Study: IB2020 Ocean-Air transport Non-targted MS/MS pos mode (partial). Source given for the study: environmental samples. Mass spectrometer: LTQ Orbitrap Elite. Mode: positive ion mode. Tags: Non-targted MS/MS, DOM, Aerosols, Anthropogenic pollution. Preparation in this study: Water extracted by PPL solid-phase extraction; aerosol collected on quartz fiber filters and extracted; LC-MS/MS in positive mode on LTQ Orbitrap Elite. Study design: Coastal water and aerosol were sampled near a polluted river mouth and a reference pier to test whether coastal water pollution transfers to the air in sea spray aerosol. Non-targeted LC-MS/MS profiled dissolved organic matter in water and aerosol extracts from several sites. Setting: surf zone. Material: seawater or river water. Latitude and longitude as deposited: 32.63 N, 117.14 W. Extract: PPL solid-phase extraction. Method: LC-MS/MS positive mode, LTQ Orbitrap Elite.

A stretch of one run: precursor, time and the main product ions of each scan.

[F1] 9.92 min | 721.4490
Peak	mass/charge	height
1	425.039	100

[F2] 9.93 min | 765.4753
Peak	mass/charge	height
1	89.059	9
2	124.999	28
3	133.085	7
4	169.026	17
5	170.043	4
6	197.840	6
7	204.974	4
8	213.051	6
9	641.950	4
10	765.485	100

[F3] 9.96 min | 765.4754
Peak	mass/charge	height
1	65.066	4
2	82.067	4
3	226.224	5
4	317.076	5
5	319.255	5
6	332.390	4
7	484.077	4
8	508.524	5
9	534.513	5
10	765.487	100

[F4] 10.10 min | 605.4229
Peak	mass/charge	height
1	237.113	1
2	605.421	100

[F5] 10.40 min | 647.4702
Peak	mass/charge	height
1	647.468	100

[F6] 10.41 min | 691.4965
Peak	mass/charge	height
1	690.475	1
2	691.494	100

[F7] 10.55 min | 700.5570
Peak	mass/charge	height
1	699.463	97
2	699.614	3
3	700.466	100

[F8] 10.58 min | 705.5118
Peak	mass/charge	height
1	705.510	100

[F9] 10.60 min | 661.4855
Peak	mass/charge	height
1	661.484	100

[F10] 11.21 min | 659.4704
Peak	mass/charge	height
1	479.273	1
2	659.468	100

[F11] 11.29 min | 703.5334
Peak	mass/charge	height
1	399.309	1
2	523.297	1
3	703.531	100

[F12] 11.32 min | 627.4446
Peak	mass/charge	height
1	627.442	100

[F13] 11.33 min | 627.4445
Peak	mass/charge	height
1	627.442	100

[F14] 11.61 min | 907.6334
Peak	mass/charge	height
1	246.311	2
2	259.184	2
3	433.942	2
4	453.956	2
5	503.346	2
6	577.842	2
7	763.981	2
8	796.986	3
9	799.777	2
10	907.621	100

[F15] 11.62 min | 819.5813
Peak	mass/charge	height
1	819.578	100

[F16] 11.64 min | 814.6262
Peak	mass/charge	height
1	63.929	53
2	75.979	55
3	97.088	55
4	175.915	63
5	218.914	68
6	305.218	53
7	339.325	100
8	397.959	54
9	557.440	63
10	802.322	59

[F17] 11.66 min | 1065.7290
Peak	mass/charge	height
1	1065.722	100
2	1066.004	4

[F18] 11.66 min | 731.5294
Peak	mass/charge	height
1	613.463	1
2	731.526	100

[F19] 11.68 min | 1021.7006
Peak	mass/charge	height
1	1021.696	100
2	1021.883	4
3	1021.962	4

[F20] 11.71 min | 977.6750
Peak	mass/charge	height
1	977.671	100
2	977.839	5
3	977.920	4

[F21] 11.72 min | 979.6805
Peak	mass/charge	height
1	977.671	100
2	977.838	5
3	977.921	4
4	979.677	61

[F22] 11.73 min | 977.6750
Peak	mass/charge	height
1	86.894	3
2	129.996	4
3	173.961	3
4	272.733	4
5	444.203	3
6	515.920	3
7	559.574	4
8	789.040	3
9	858.907	3
10	977.672	100

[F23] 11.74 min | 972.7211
Peak	mass/charge	height
1	60.915	5
2	92.107	5
3	141.178	5
4	227.200	100
5	675.719	5
6	776.866	5
7	936.634	13
8	937.643	17
9	946.826	5
10	962.026	5

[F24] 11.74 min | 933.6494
Peak	mass/charge	height
1	933.645	100
2	933.878	3

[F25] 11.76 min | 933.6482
Peak	mass/charge	height
1	933.645	100
2	933.802	5
3	933.879	4

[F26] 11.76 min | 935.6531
Peak	mass/charge	height
1	933.644	100
2	933.800	5
3	933.876	4
4	935.650	69

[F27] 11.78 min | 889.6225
Peak	mass/charge	height
1	889.619	100
2	889.765	4
3	889.836	4

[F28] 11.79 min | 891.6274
Peak	mass/charge	height
1	889.618	100
2	889.836	3
3	891.624	76

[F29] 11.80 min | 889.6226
Peak	mass/charge	height
1	889.619	100
2	889.769	3
3	889.836	3

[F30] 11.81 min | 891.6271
Peak	mass/charge	height
1	889.618	100
2	889.764	4
3	889.835	4
4	891.624	79

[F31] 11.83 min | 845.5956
Peak	mass/charge	height
1	845.592	100

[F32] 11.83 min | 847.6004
Peak	mass/charge	height
1	845.592	100
2	847.598	76

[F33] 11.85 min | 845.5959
Peak	mass/charge	height
1	845.592	100
2	845.729	4
3	845.793	4

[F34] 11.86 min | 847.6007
Peak	mass/charge	height
1	845.593	100
2	847.599	99

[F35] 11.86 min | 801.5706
Peak	mass/charge	height
1	801.567	100
2	801.694	3
3	801.752	3

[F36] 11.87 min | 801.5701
Peak	mass/charge	height
1	801.568	100

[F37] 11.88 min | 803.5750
Peak	mass/charge	height
1	801.566	100
2	803.572	84

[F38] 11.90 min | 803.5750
Peak	mass/charge	height
1	801.567	100
2	801.693	4
3	803.573	96

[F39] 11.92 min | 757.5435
Peak	mass/charge	height
1	557.365	1
2	757.541	100

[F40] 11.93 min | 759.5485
Peak	mass/charge	height
1	757.540	66
2	759.546	100

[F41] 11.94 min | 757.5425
Peak	mass/charge	height
1	757.542	100

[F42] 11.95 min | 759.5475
Peak	mass/charge	height
1	757.540	66
2	759.546	100

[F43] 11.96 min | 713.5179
Peak	mass/charge	height
1	713.516	100
2	713.622	4
3	713.672	4

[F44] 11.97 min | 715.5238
Peak	mass/charge	height
1	713.515	21
2	715.521	100

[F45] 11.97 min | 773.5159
Peak	mass/charge	height
1	104.106	3
2	227.201	3
3	403.369	2
4	543.345	2
5	591.345	3
6	713.514	100
7	715.521	29
8	757.528	3
9	773.506	19

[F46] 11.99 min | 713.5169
Peak	mass/charge	height
1	713.515	100

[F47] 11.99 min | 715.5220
Peak	mass/charge	height
1	713.514	20
2	715.521	100

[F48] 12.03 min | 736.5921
Peak	mass/charge	height
1	70.062	17
2	122.959	15
3	141.075	16
4	183.037	15
5	197.225	15
6	227.201	100
7	228.089	16
8	341.941	15
9	377.342	15
10	713.488	39

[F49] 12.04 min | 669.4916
Peak	mass/charge	height
1	669.489	100

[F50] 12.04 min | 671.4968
Peak	mass/charge	height
1	670.492	78
2	670.587	3
3	670.634	3
4	671.495	100
5	671.637	3

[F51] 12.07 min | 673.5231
Peak	mass/charge	height
1	672.498	44
2	672.596	1
3	673.519	100
4	673.662	3

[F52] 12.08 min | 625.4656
Peak	mass/charge	height
1	625.463	100

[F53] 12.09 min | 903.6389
Peak	mass/charge	height
1	146.817	1
2	210.017	1
3	265.970	1
4	333.178	1
5	491.724	1
6	669.491	2
7	702.766	1
8	703.452	2
9	704.453	2
10	903.633	100

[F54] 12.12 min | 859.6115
Peak	mass/charge	height
1	82.910	4
2	84.116	4
3	177.124	4
4	400.809	5
5	625.474	9
6	668.862	5
7	681.767	4
8	707.638	4
9	747.740	5
10	859.608	100

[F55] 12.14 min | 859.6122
Peak	mass/charge	height
1	78.096	5
2	151.896	4
3	232.965	5
4	238.083	5
5	248.125	5
6	268.819	5
7	358.699	5
8	428.781	5
9	606.830	5
10	859.607	100

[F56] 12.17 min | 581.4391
Peak	mass/charge	height
1	581.437	100

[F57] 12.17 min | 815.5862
Peak	mass/charge	height
1	615.405	2
2	616.410	2
3	815.581	100

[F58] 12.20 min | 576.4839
Peak	mass/charge	height
1	227.200	100

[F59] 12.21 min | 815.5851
Peak	mass/charge	height
1	615.406	3
2	616.409	1
3	815.583	100

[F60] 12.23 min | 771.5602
Peak	mass/charge	height
1	104.107	1
2	571.380	3
3	572.383	1
4	771.557	100
